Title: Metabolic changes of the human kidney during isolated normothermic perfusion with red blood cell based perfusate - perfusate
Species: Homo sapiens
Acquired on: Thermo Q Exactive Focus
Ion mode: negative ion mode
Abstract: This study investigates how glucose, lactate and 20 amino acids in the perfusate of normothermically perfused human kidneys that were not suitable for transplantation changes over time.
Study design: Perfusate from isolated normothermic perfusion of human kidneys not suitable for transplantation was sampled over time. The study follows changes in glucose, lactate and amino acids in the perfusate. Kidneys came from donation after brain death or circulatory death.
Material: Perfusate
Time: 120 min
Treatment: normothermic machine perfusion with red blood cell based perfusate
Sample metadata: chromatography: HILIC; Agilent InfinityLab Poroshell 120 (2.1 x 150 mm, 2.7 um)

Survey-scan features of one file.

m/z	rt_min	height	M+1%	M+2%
131.046	10.80	1.2e6	4	-
127.051	10.80	3.9e5	6	-
145.061	10.80	7.7e6	-	-
103.003	10.81	3.3e5	6	-
104.035	10.81	2.5e6	3	-
194.905	10.83	1.5e6	-	-
194.915	10.84	4.4e5	-	-
315.041	10.84	5.3e5	-	-
112.937	10.86	4.7e5	-	-
85.029	10.87	3.8e5	-	-
173.009	10.88	1.1e7	7	1
129.019	10.88	3.0e6	5	-
111.008	10.88	3.2e5	-	-
356.991	10.90	4.9e5	10	4
352.996	10.92	1.4e6	11	54
348.000	10.95	1.8e7	-	-
173.496	10.95	4.0e5	-	-
94.990	10.96	8.2e5	-	-
347.002	10.97	1.3e7	-	-
348.998	10.97	6.2e6	10	10
172.998	10.99	2.7e6	-	-
173.995	10.99	1.0e6	-	-
174.937	10.99	4.2e5	-	-
455.071	11.00	1.1e6	16	3
157.091	11.02	5.6e6	-	-
146.046	11.02	2.7e6	5	-
156.084	11.02	6.3e5	-	-
133.014	11.02	3.0e5	-	-
351.996	11.04	3.8e5	-	-
358.106	11.06	7.7e5	-	-
389.050	11.07	3.0e6	-	-
87.009	11.07	1.0e6	-	-
156.022	11.08	2.2e6	15	-
313.052	11.10	8.1e6	20	12
391.008	11.10	8.9e5	18	4
390.054	11.10	3.3e5	21	-
157.021	11.10	3.1e5	12	-
357.103	11.11	6.2e6	-	-
96.960	11.11	2.6e6	-	-
215.067	11.11	1.1e6	9	-
293.087	11.14	6.4e5	-	-
117.019	11.14	5.1e5	5	-
291.083	11.15	3.8e7	-	-
426.997	11.15	3.0e5	-	-
174.898	11.17	1.3e6	-	-
172.900	11.18	1.3e6	-	-
464.991	11.18	4.2e5	13	91
292.086	11.21	4.1e6	-	-
164.011	11.22	1.7e7	11	-
331.034	11.22	6.2e5	10	-
133.050	11.22	5.1e5	-	-
166.007	11.22	3.8e5	-	-
329.029	11.23	4.0e7	11	1
333.022	11.23	7.5e5	10	-
128.951	11.23	4.4e5	-	-
329.531	11.23	3.7e5	-	-
307.554	11.23	3.1e5	23	-
351.011	11.24	5.5e5	11	-
145.050	11.24	5.2e5	7	-
616.115	11.24	4.9e5	25	13
659.065	11.24	3.5e5	-	-
112.985	11.25	4.6e5	-	-
120.038	11.26	8.8e5	-	-
288.072	11.37	2.0e7	12	-
270.061	11.37	4.4e5	-	-
387.997	11.37	3.8e5	-	-
564.185	11.37	3.0e5	30	5
154.062	11.39	4.5e5	-	-
563.182	11.39	1.3e6	-	-
503.161	11.39	7.1e5	20	-
290.077	11.39	3.3e5	-	-
227.004	11.45	4.1e5	-	-
166.054	11.45	2.4e6	-	-
177.040	11.47	3.2e5	8	-
99.006	11.47	3.1e5	-	-
289.103	11.50	4.6e6	11	-
286.078	11.53	4.2e6	7	-
94.980	11.53	1.6e6	-	-
347.101	11.53	1.5e6	-	-
366.044	11.53	6.5e5	-	-
389.060	11.53	3.5e5	12	-
387.080	11.53	3.3e5	-	-
194.905	11.56	1.3e6	-	-
194.946	11.56	4.0e5	-	-
78.959	11.57	4.7e5	-	-
96.969	11.57	6.3e6	-	-
175.061	11.57	7.1e5	-	-
174.947	11.57	4.9e5	-	-
180.900	11.58	8.0e5	-	-
196.894	11.58	1.0e6	-	-
121.031	11.59	3.3e5	-	-
78.958	11.64	8.2e5	-	-
235.973	11.64	3.0e5	-	-
272.924	11.65	8.5e5	-	-
272.933	11.66	2.7e6	-	-
465.068	11.66	4.1e5	-	-
88.988	11.67	2.4e6	-	-
256.947	11.67	3.4e5	-	-
78.958	11.68	1.7e6	-	-
291.083	11.68	8.0e5	-	-
